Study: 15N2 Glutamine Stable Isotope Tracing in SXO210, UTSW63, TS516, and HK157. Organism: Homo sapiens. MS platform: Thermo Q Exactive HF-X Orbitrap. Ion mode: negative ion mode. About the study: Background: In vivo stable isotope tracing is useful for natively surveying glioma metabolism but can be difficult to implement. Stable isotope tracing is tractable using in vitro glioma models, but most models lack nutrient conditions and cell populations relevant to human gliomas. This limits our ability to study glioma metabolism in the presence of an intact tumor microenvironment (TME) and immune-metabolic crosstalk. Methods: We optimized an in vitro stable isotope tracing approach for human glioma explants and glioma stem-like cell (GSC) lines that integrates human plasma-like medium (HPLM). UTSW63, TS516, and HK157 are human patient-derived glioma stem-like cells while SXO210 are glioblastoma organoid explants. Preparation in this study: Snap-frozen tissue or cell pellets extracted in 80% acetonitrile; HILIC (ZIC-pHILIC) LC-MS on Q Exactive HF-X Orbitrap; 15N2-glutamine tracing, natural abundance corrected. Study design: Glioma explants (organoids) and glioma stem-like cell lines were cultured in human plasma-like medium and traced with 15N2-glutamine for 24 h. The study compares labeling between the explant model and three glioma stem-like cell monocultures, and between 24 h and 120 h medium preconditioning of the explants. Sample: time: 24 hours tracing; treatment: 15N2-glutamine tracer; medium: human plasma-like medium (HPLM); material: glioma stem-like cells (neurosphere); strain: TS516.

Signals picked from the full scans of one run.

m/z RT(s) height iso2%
244.905 187 5.0e4 -
220.037 187 4.1e4 -
102.056 187 3.6e4 -
94.963 188 2.0e5 -
168.985 188 1.3e5 -
211.964 188 8.9e4 -
140.986 188 6.4e4 -
185.998 188 6.2e4 -
223.030 188 6.1e4 -
186.933 188 4.5e4 -
254.874 188 4.2e4 -
170.910 188 4.1e4 -
256.138 188 3.6e4 -
204.913 189 1.5e5 -
152.939 189 1.3e5 -
163.971 189 4.3e4 -
123.020 189 4.1e4 -
120.020 189 3.7e4 -
122.967 189 3.7e4 -
158.126 189 3.5e4 -
213.018 190 1.1e5 -
102.019 190 1.1e5 -
110.036 190 9.4e4 -
137.991 190 6.0e4 -
233.924 190 4.0e4 -
127.076 190 3.8e4 -
110.025 190 3.5e4 -
85.004 192 7.8e4 -
136.012 192 4.8e4 -
76.971 192 3.9e4 -
385.114 193 8.3e4 -
185.014 193 6.8e4 -
198.965 193 6.0e4 -
150.947 193 6.0e4 -
142.004 193 4.7e4 -
121.031 194 6.1e5 -
224.862 194 8.7e4 -
196.900 194 7.0e4 -
77.969 194 6.0e4 -
273.076 194 4.9e4 -
